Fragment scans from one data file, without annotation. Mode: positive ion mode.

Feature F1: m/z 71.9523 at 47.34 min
>50% at m/z 71.9519 44.0501.
10-50% at m/z 55.9346.
<10% at m/z 57.0578 55.9567 55.0566 44.0749 43.0413.

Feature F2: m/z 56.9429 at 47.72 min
>50% at m/z 56.9421.
<10% at m/z 41.0379.

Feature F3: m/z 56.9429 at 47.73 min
>50% at m/z 56.9423.
<10% at m/z 54.9372 42.0341 41.0382.

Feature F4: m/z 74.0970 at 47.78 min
>50% at m/z 46.0655.
10-50% at m/z 74.0965 56.9357 44.0484.
<10% at m/z 45.0571 41.9583.

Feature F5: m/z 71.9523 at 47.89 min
>50% at m/z 71.9522 44.0499.
10-50% at m/z 55.9346.
<10% at m/z 57.0566 56.0488 55.9567 55.0547 42.0343.

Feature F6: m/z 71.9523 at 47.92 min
>50% at m/z 71.9522 44.0502.
10-50% at m/z 55.9573 55.9347.
<10% at m/z 57.0530 42.0335 40.2307 40.1072.

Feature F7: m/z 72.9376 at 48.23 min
>50% at m/z 72.9346 55.9324.
10-50% at m/z 44.0478.
<10% at m/z 44.9915.

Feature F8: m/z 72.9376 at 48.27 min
>50% at m/z 72.9358 55.9335.
10-50% at m/z 44.0487.
<10% at m/z 45.0327 44.9915.

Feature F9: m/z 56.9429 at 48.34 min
>50% at m/z 55.9346.
10-50% at m/z 56.9420 56.0492.
<10% at m/z 57.0533 56.9650.

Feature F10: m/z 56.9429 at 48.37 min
>50% at m/z 55.9346.
10-50% at m/z 56.9646 56.9420 56.0495.

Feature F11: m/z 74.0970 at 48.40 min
>50% at m/z 46.0654.
10-50% at m/z 74.0966 46.0289 45.0573 44.0501 42.0350.
<10% at m/z 57.9347 46.9876.

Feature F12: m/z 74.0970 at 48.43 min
>50% at m/z 46.0659.
10-50% at m/z 74.0964 44.0499.
<10% at m/z 49.9883.

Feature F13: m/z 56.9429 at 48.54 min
>50% at m/z 56.9427.
<10% at m/z 42.0337.

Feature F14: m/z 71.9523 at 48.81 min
>50% at m/z 71.9515 44.0502.
10-50% at m/z 55.9331.
<10% at m/z 57.0579 55.9573 55.0537 53.0382 43.0169 42.0384 41.1236.

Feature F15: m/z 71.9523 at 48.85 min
>50% at m/z 71.9520 44.0501.
10-50% at m/z 56.0484.
<10% at m/z 57.0565 56.9630 55.9577 55.9343 55.0542.

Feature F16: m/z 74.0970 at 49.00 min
>50% at m/z 46.0656.
10-50% at m/z 74.0963 49.9893 44.0500.
<10% at m/z 56.9340 47.9668.

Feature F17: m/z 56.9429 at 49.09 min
>50% at m/z 55.9347.
10-50% at m/z 56.9645 56.9426 56.0495.
<10% at m/z 57.0523 56.0107.

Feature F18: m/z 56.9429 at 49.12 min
>50% at m/z 56.9423.
<10% at m/z 41.0256.

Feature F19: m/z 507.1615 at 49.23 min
>50% at m/z 193.9200.
10-50% at m/z 425.1071 345.1511 234.9470 154.9904 113.9641.
<10% at m/z 426.1102 346.1528 194.9197 72.9370.

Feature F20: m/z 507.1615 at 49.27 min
>50% at m/z 193.9199.
10-50% at m/z 425.1070 345.1502 234.9460 154.9898 113.9630.
<10% at m/z 466.1368 426.1109 346.1539.

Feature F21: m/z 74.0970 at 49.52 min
>50% at m/z 46.0655 44.0500.
<10% at m/z 74.0954 49.9873 43.0543 42.0331.

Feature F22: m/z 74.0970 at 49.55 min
>50% at m/z 46.0656 44.0504.
10-50% at m/z 74.0970 56.9355.
<10% at m/z 59.0604 46.9873 45.0580.

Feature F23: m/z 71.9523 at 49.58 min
>50% at m/z 71.9518.
10-50% at m/z 44.0499.
<10% at m/z 57.0581 56.0872 55.9572 55.9339 55.0558 44.0144 42.0335.

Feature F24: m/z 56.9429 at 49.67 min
>50% at m/z 56.9426.
10-50% at m/z 42.0343.
<10% at m/z 41.0258.

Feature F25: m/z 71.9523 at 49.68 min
>50% at m/z 71.9517 44.0504.
10-50% at m/z 57.0576 55.9573 55.9347.
<10% at m/z 61.9279 43.0289 42.0334.

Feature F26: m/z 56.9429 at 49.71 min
>50% at m/z 56.9427.
<10% at m/z 53.0390 41.0386.

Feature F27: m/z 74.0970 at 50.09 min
>50% at m/z 46.0656.
10-50% at m/z 74.0960 44.0498 42.0340.
<10% at m/z 58.0296 56.9339 55.9340.

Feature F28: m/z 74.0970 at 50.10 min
>50% at m/z 46.0653.
10-50% at m/z 74.0966 56.9348 49.9891 44.0495.
<10% at m/z 57.9362 57.3479 42.0340 41.9583.

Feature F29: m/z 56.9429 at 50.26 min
>50% at m/z 55.9345.
10-50% at m/z 56.9651 56.9424 56.0498.
<10% at m/z 57.0532 55.9754.

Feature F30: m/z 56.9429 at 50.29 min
>50% at m/z 55.9347.
10-50% at m/z 56.9655 56.9424 56.0498.
<10% at m/z 57.0537 57.0330 56.0872.

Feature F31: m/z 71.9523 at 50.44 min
>50% at m/z 71.9524 44.0502.
10-50% at m/z 55.9575 55.9346 55.0540.
<10% at m/z 57.0560 43.0174 42.0342.

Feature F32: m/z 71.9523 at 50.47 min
>50% at m/z 71.9518.
10-50% at m/z 55.9343 44.0499.
<10% at m/z 56.0502 55.9572 55.0539.

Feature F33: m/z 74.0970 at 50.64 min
>50% at m/z 46.0656.
10-50% at m/z 74.0960 56.9353 44.0505.
<10% at m/z 46.5091 45.9981 42.0336.

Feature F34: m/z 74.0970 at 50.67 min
>50% at m/z 46.0656.
10-50% at m/z 74.0963 56.9351 42.0340.
<10% at m/z 57.9345 49.9869 46.0299 44.0500 43.9648.

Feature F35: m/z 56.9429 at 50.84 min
>50% at m/z 56.9424.
<10% at m/z 54.0334.

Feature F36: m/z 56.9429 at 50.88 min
>50% at m/z 55.9347.
10-50% at m/z 56.9650 56.9426 56.0499.
<10% at m/z 57.0530.

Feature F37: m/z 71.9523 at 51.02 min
>50% at m/z 71.9517 44.0503.
10-50% at m/z 57.0566 55.9565 42.0349.
<10% at m/z 56.0502 55.9352 55.0553 44.0202 43.9535 43.0556.

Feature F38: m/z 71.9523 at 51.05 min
>50% at m/z 71.9517 44.0503.
10-50% at m/z 57.0581.
<10% at m/z 56.0482 55.9578 55.9359 55.0540 53.0383 42.0379.

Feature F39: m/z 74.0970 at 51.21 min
>50% at m/z 46.0654.
10-50% at m/z 56.9354 42.0340.
<10% at m/z 74.0960 59.0374 56.0486 46.0375 44.0501.

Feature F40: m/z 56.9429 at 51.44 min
>50% at m/z 56.9427.
<10% at m/z 41.0394 41.0262.

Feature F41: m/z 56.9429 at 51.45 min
>50% at m/z 56.9422.
<10% at m/z 55.0554 42.0356.

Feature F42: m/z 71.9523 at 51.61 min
>50% at m/z 71.9519 44.0500.
<10% at m/z 57.0589 55.9555 55.9337 42.0347.

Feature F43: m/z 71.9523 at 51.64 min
>50% at m/z 71.9517 44.0501.
10-50% at m/z 55.9349 42.0344.
<10% at m/z 57.0561 55.9578 43.0547.

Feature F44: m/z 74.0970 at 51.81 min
>50% at m/z 46.0656.
10-50% at m/z 74.0960 56.9349 45.0574 44.0498.

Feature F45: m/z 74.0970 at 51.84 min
>50% at m/z 46.0660.
10-50% at m/z 74.0957 44.0497.
<10% at m/z 56.9347 45.0131 42.0349 41.9587 41.0397.

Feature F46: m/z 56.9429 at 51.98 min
>50% at m/z 56.9419.
<10% at m/z 55.0416.

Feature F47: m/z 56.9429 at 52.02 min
>50% at m/z 56.9419.
<10% at m/z 41.0403.

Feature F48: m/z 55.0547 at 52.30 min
>50% at m/z 53.0387.

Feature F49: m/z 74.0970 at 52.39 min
>50% at m/z 46.0655.
10-50% at m/z 74.0967 56.9364 44.0498.
<10% at m/z 45.0580 42.0335.

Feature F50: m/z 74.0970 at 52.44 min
>50% at m/z 74.0963 46.0654.
10-50% at m/z 57.9339 44.0498.
<10% at m/z 56.9325 42.0344 41.9772.

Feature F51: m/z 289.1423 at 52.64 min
>50% at m/z 204.0633 203.0590.
10-50% at m/z 271.1320 271.1173 257.0638 204.0918 202.0605 198.8742 187.8911 175.0640 174.0518 173.0486 166.8752 162.8784 161.0458 137.0490 121.1007 117.0709 112.0738 96.0875 86.0941 70.0720.

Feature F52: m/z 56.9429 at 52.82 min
>50% at m/z 56.9421.
<10% at m/z 40.0189.

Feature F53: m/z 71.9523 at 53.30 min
>50% at m/z 71.9518 44.0503.
10-50% at m/z 55.9346.
<10% at m/z 56.0492 55.0531 42.0334.

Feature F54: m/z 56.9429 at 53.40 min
>50% at m/z 56.9423.
<10% at m/z 41.0381.

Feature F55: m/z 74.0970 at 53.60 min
>50% at m/z 46.0656.
10-50% at m/z 74.0957 56.9343 44.0498.

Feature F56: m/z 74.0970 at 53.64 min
>50% at m/z 46.0655.
10-50% at m/z 74.0950 42.0337.
<10% at m/z 45.0579 44.0486 43.0174.

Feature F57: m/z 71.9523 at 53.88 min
>50% at m/z 71.9515 44.0497.
10-50% at m/z 57.0570 55.9345 55.0538.
<10% at m/z 70.0648 56.0486 55.9576 43.0167.

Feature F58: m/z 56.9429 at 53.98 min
>50% at m/z 55.9345.
10-50% at m/z 56.9650 56.9424 56.0495.
<10% at m/z 57.0528 57.0184.

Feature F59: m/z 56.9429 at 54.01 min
>50% at m/z 56.9426.
<10% at m/z 40.0260.

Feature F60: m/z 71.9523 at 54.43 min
>50% at m/z 71.9517 44.0499.
10-50% at m/z 57.0574 55.9574.
<10% at m/z 56.0513 55.9349.

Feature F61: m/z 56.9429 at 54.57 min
>50% at m/z 55.9348.
10-50% at m/z 56.9647 56.9421.
<10% at m/z 57.0529 57.0458 56.0494 56.0157.

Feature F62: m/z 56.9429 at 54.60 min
>50% at m/z 56.9423.
<10% at m/z 41.0400.

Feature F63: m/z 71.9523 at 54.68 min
>50% at m/z 71.9520 44.0502.
<10% at m/z 56.9643 55.9566 55.9346.

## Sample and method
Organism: Homo sapiens
Mass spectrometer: 6545 Q-TOF LC/MS
This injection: dose: 30 uL injection
Project: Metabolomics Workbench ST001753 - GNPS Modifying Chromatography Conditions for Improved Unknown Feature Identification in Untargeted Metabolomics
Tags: GNPS
